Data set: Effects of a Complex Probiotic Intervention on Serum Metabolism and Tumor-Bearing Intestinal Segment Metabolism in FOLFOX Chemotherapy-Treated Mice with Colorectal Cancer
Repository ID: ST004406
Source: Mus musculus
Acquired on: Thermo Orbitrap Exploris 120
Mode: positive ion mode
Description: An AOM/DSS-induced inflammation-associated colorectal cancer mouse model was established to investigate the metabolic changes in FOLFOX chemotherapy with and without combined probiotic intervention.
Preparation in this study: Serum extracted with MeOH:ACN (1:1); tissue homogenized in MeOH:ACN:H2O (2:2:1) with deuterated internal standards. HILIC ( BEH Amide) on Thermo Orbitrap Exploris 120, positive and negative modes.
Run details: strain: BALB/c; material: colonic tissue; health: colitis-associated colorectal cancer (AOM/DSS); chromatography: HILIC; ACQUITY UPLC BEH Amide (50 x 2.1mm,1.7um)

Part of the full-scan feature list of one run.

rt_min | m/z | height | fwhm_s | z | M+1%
0.40 | 415.280 | 9.7e5 | 3 | - | -
0.40 | 165.112 | 9.5e5 | 3 | - | -
0.40 | 312.238 | 9.2e5 | 8 | - | -
0.40 | 254.196 | 8.2e5 | 3 | - | -
0.40 | 234.098 | 7.3e5 | 3 | - | -
0.40 | 289.162 | 7.2e5 | 3 | - | -
0.40 | 110.060 | 6.8e5 | 3 | - | -
0.40 | 247.094 | 6.6e5 | 3 | - | -
0.40 | 204.065 | 6.4e5 | 5 | - | -
0.40 | 348.193 | 5.5e5 | 3 | - | -
0.40 | 337.237 | 5.4e5 | 11 | - | -
0.40 | 129.102 | 5.1e5 | 5 | - | -
0.40 | 366.202 | 4.6e5 | 3 | - | -
0.40 | 386.273 | 4.4e5 | 9 | - | -
0.40 | 306.147 | 4.1e5 | 5 | - | -
0.41 | 577.519 | 2.6e6 | 2 | - | -
0.41 | 332.218 | 2.3e6 | 3 | - | -
0.41 | 368.261 | 2.2e6 | 3 | - | -
0.41 | 150.055 | 2.0e6 | 7 | - | -
0.41 | 251.106 | 1.9e6 | 3 | - | -
0.41 | 792.577 | 1.8e6 | 2 | - | -
0.41 | 788.543 | 1.6e6 | 3 | 1 | 51
0.41 | 182.081 | 7.5e5 | 5 | - | -
0.41 | 187.094 | 7.3e5 | 3 | - | -
0.41 | 339.253 | 6.6e5 | 4 | - | -
0.41 | 169.097 | 4.4e5 | 3 | - | -
0.41 | 174.149 | 4.3e5 | 5 | - | -
0.41 | 458.363 | 3.1e5 | 5 | - | -
0.43 | 330.246 | 2.1e6 | 2 | - | -
0.43 | 111.055 | 2.0e6 | 2 | - | -
0.43 | 304.186 | 1.7e6 | 6 | - | -
0.43 | 288.290 | 1.5e6 | 3 | - | -
0.43 | 771.514 | 1.4e6 | 3 | - | -
0.43 | 659.480 | 1.4e6 | 2 | - | -
0.43 | 304.299 | 1.3e6 | 7 | 1 | 24
0.43 | 749.531 | 1.2e6 | 3 | - | -
0.43 | 638.553 | 9.9e5 | 2 | - | -
0.43 | 256.264 | 9.5e5 | 5 | - | -
0.43 | 416.285 | 6.8e5 | 3 | - | -
0.43 | 165.102 | 6.0e5 | 3 | - | -
0.43 | 495.320 | 4.3e5 | 7 | - | -
0.43 | 242.113 | 3.3e5 | 5 | - | -
0.43 | 496.420 | 3.1e5 | 11 | - | -
0.44 | 205.118 | 2.9e6 | 9 | - | -
0.44 | 752.558 | 2.7e6 | 3 | 1 | 55
0.44 | 304.285 | 2.5e6 | 3 | 1 | 20
0.44 | 778.574 | 1.5e6 | 2 | - | -
0.44 | 273.123 | 1.4e6 | 3 | - | -
0.44 | 776.558 | 9.7e5 | 3 | - | -
0.44 | 74.060 | 7.4e5 | 6 | - | -
0.44 | 368.352 | 7.4e5 | 5 | - | -
0.44 | 284.331 | 7.0e5 | 5 | - | -
0.44 | 89.071 | 5.6e5 | 3 | - | -
0.44 | 260.258 | 4.3e5 | 3 | - | -
0.44 | 303.135 | 3.4e5 | 5 | - | -
0.44 | 104.992 | 2.7e5 | 8 | - | -
0.44 | 584.473 | 2.6e5 | 5 | - | -
0.45 | 768.552 | 3.4e6 | 3 | 1 | 48
0.45 | 314.207 | 3.2e6 | 4 | 1 | 19
0.45 | 246.242 | 2.7e6 | 3 | 1 | 15
0.45 | 212.149 | 2.5e6 | 4 | 1 | 10
0.45 | 796.583 | 2.0e6 | 3 | 1 | 41
0.45 | 700.572 | 1.6e6 | 3 | 1 | 47
0.45 | 286.310 | 1.4e6 | 3 | - | -
0.45 | 772.583 | 1.2e6 | 3 | - | -
0.45 | 792.550 | 1.1e6 | 2 | - | -
0.45 | 288.199 | 1.1e6 | 2 | - | -
0.45 | 317.093 | 1.0e6 | 3 | - | -
0.45 | 294.145 | 9.2e5 | 5 | - | -
0.45 | 206.066 | 7.4e5 | 7 | - | -
0.45 | 177.066 | 6.4e5 | 11 | - | -
0.45 | 224.076 | 6.2e5 | 6 | - | -
0.45 | 332.163 | 5.1e5 | 3 | - | -
0.45 | 214.180 | 4.7e5 | 3 | - | -
0.45 | 369.223 | 3.8e5 | 3 | - | -
0.45 | 395.108 | 3.5e5 | 3 | - | -
0.45 | 504.337 | 3.4e5 | 3 | - | -
0.45 | 367.211 | 3.3e5 | 6 | - | -
0.45 | 324.155 | 3.0e5 | 5 | - | -
0.45 | 313.274 | 2.8e5 | 5 | - | -
0.45 | 358.243 | 2.7e5 | 3 | - | -
0.46 | 363.082 | 3.4e6 | 3 | 1 | 17
0.46 | 279.137 | 2.8e6 | 4 | 1 | 14
0.46 | 301.119 | 2.7e6 | 4 | - | -
0.46 | 173.078 | 2.6e6 | 3 | - | -
0.46 | 283.128 | 2.3e6 | 3 | - | -
0.46 | 149.074 | 2.3e6 | 4 | - | -
0.46 | 744.553 | 2.0e6 | 3 | 1 | 41
0.46 | 124.052 | 2.0e6 | 3 | - | -
0.46 | 336.167 | 1.4e6 | 3 | - | -
0.46 | 168.123 | 1.3e6 | 3 | - | -
0.46 | 460.378 | 1.1e6 | 3 | - | -
0.46 | 482.360 | 1.0e6 | 6 | 1 | 32
0.46 | 89.060 | 9.4e5 | 3 | - | -
0.46 | 537.259 | 8.6e5 | 3 | - | -
0.46 | 439.319 | 8.5e5 | 3 | - | -
0.46 | 342.336 | 8.4e5 | 5 | - | -
0.46 | 344.217 | 7.5e5 | 7 | - | -
0.46 | 179.081 | 7.0e5 | 13 | - | -
0.46 | 334.142 | 6.9e5 | 3 | - | -
0.46 | 459.284 | 6.1e5 | 2 | - | -
0.46 | 373.244 | 5.9e5 | 9 | - | -
0.46 | 218.092 | 5.9e5 | 7 | - | -
0.46 | 133.086 | 5.8e5 | 4 | - | -
0.46 | 173.092 | 5.6e5 | 7 | - | -
0.46 | 189.052 | 5.4e5 | 3 | - | -
0.46 | 433.269 | 4.9e5 | 4 | - | -
0.46 | 313.237 | 4.1e5 | 4 | - | -
0.46 | 359.229 | 3.7e5 | 7 | - | -
0.46 | 118.086 | 3.6e5 | 15 | - | -
0.46 | 346.274 | 3.4e5 | 5 | - | -
0.46 | 366.336 | 2.7e5 | 3 | - | -
0.47 | 411.287 | 2.6e6 | 4 | 1 | 22
0.47 | 279.096 | 1.2e6 | 3 | - | -
0.47 | 102.055 | 1.0e6 | 3 | - | -
0.47 | 318.148 | 9.7e5 | 5 | - | -
0.47 | 533.335 | 8.6e5 | 3 | - | -
0.47 | 401.283 | 6.7e5 | 6 | - | -
0.47 | 321.131 | 6.6e5 | 4 | - | -
0.48 | 328.233 | 9.9e5 | 4 | - | -
0.48 | 86.096 | 8.3e5 | 6 | - | -
0.48 | 305.157 | 7.6e5 | 3 | - | -
0.48 | 328.321 | 5.8e5 | 4 | - | -
0.48 | 286.140 | 5.1e5 | 3 | - | -
0.48 | 206.138 | 4.2e5 | 3 | - | -
0.49 | 290.269 | 2.8e6 | 3 | 1 | 16
0.49 | 280.165 | 2.0e6 | 3 | - | -
0.49 | 235.128 | 1.9e6 | 4 | - | -
0.49 | 131.118 | 1.7e6 | 4 | - | -
0.49 | 218.211 | 1.7e6 | 4 | - | -
0.49 | 110.071 | 1.2e6 | 8 | - | -
0.49 | 290.171 | 1.2e6 | 6 | - | -
0.49 | 130.086 | 1.2e6 | 4 | - | -
0.49 | 513.317 | 9.7e5 | 3 | 1 | 32
0.49 | 456.345 | 8.5e5 | 4 | 1 | 27
0.49 | 257.089 | 8.1e5 | 3 | - | -
0.49 | 349.208 | 7.1e5 | 4 | - | -
0.49 | 214.155 | 6.6e5 | 4 | - | -
0.49 | 304.150 | 6.4e5 | 4 | - | -
0.49 | 375.213 | 6.3e5 | 5 | - | -
0.49 | 273.063 | 5.8e5 | 3 | - | -
0.49 | 250.956 | 5.4e5 | 5 | - | -
0.49 | 184.108 | 4.0e5 | 3 | - | -
0.49 | 244.136 | 3.8e5 | 4 | - | -
0.49 | 157.097 | 3.8e5 | 3 | - | -
0.49 | 156.102 | 3.5e5 | 4 | - | -
0.49 | 371.262 | 3.3e5 | 7 | - | -
0.49 | 185.128 | 3.0e5 | 5 | - | -
0.49 | 113.071 | 2.8e5 | 4 | - | -
0.49 | 81.045 | 2.6e5 | 10 | - | -
0.50 | 227.175 | 3.4e6 | 4 | 1 | 15
0.50 | 274.176 | 2.7e6 | 5 | 1 | 13
0.50 | 581.239 | 1.9e6 | 7 | 1 | 41
0.50 | 155.081 | 1.4e6 | 4 | - | -
0.50 | 162.055 | 1.1e6 | 3 | - | -
0.50 | 335.221 | 1.1e6 | 6 | 1 | 23
0.50 | 327.201 | 1.0e6 | 5 | - | -
0.50 | 380.279 | 9.3e5 | 3 | - | -
0.50 | 317.211 | 9.3e5 | 6 | - | -
0.50 | 129.066 | 8.8e5 | 6 | - | -
0.50 | 364.187 | 5.8e5 | 7 | - | -
0.50 | 352.248 | 5.2e5 | 6 | - | -
0.50 | 391.187 | 4.1e5 | 5 | - | -
0.50 | 365.157 | 3.7e5 | 3 | - | -
0.50 | 224.092 | 3.4e5 | 4 | - | -
0.50 | 217.118 | 3.1e5 | 3 | - | -
0.50 | 211.108 | 3.0e5 | 5 | - | -
0.50 | 379.305 | 2.7e5 | 4 | - | -
0.50 | 101.071 | 2.7e5 | 4 | - | -
0.50 | 400.306 | 2.6e5 | 6 | - | -
0.50 | 178.971 | 2.6e5 | 3 | - | -
0.51 | 298.274 | 2.3e6 | 4 | 1 | 21
0.51 | 86.060 | 1.9e6 | 3 | - | -
0.51 | 280.263 | 1.1e6 | 5 | 1 | 22
0.51 | 229.154 | 5.5e5 | 5 | - | -
0.51 | 163.123 | 5.3e5 | 5 | - | -
0.51 | 296.099 | 4.7e5 | 3 | - | -
0.51 | 320.269 | 3.6e5 | 3 | - | -
0.51 | 372.259 | 3.5e5 | 4 | - | -
0.51 | 256.166 | 3.0e5 | 3 | - | -
0.51 | 337.085 | 2.9e5 | 3 | - | -
0.52 | 398.290 | 1.9e6 | 5 | 1 | 24
0.52 | 370.259 | 1.3e6 | 8 | - | -
0.52 | 296.135 | 8.3e5 | 3 | - | -
0.52 | 353.232 | 7.5e5 | 8 | - | -
0.52 | 446.363 | 6.9e5 | 5 | 1 | 29
0.52 | 360.256 | 4.9e5 | 9 | - | -
0.52 | 149.071 | 4.7e5 | 9 | - | -
0.52 | 334.197 | 4.6e5 | 3 | - | -
0.52 | 286.176 | 4.2e5 | 5 | - | -
0.52 | 409.183 | 3.3e5 | 4 | - | -
0.52 | 371.228 | 3.2e5 | 4 | - | -
0.52 | 310.274 | 2.9e5 | 3 | - | -
0.54 | 330.202 | 1.5e6 | 4 | - | -
0.54 | 184.133 | 1.0e6 | 9 | - | -
0.54 | 426.321 | 7.2e5 | 3 | - | -
0.54 | 140.002 | 6.4e5 | 10 | - | -
0.54 | 232.136 | 6.1e5 | 5 | - | -
0.54 | 281.106 | 5.4e5 | 3 | - | -
0.54 | 292.132 | 4.9e5 | 5 | - | -
